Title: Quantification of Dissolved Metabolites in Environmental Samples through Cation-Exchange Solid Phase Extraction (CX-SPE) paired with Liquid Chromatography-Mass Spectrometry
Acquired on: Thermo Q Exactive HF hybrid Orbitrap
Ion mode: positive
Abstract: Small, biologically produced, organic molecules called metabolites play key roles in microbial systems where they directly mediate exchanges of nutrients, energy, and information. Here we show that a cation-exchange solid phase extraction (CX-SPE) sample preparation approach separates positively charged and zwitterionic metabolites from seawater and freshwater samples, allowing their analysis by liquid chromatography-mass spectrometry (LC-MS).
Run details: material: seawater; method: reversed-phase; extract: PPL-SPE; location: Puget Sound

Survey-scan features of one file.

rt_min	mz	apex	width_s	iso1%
9.92	352.155	7.1e4	8	-
9.93	94.546	1.3e5	22	-
9.93	91.030	9.9e4	65	-
9.94	461.215	8.5e4	5	-
9.94	468.166	6.9e4	4	-
9.95	371.093	3.9e5	9	27
9.95	430.202	3.0e5	4	30
9.95	267.091	7.2e4	4	-
9.95	246.578	6.4e4	3	48
9.96	111.021	2.9e5	5	-
9.97	124.041	1.2e5	15	-
9.97	302.306	2.1e5	7	-
9.97	315.253	1.2e5	6	21
9.97	239.623	8.9e4	4	-
9.97	102.041	7.9e4	3	-
9.99	167.994	1.4e5	14	-
9.99	94.546	1.3e5	16	-
9.99	274.036	2.6e5	5	16
10.01	218.102	1.1e5	3	-
10.03	440.175	7.3e4	3	-
10.04	458.197	1.8e5	5	31
10.05	380.150	1.4e5	4	21
10.05	408.181	7.2e4	3	-
10.06	103.038	1.1e5	331	-
10.07	102.027	6.9e4	4	-
10.11	285.113	2.3e5	3	23
10.11	223.573	6.2e4	2	-
10.12	336.254	7.0e4	3	-
10.13	371.093	3.2e5	5	28
10.13	488.226	3.2e5	4	28
10.14	347.216	2.4e5	3	19
10.14	255.232	1.0e5	6	-
10.14	447.200	8.2e4	5	-
10.15	102.092	1.6e5	2	-
10.15	325.238	8.6e4	4	-
10.15	135.097	7.3e4	3	-
10.15	382.102	6.6e4	3	-
10.16	279.232	8.9e4	7	-
10.16	384.100	7.1e4	3	-
10.16	410.133	6.0e4	3	-
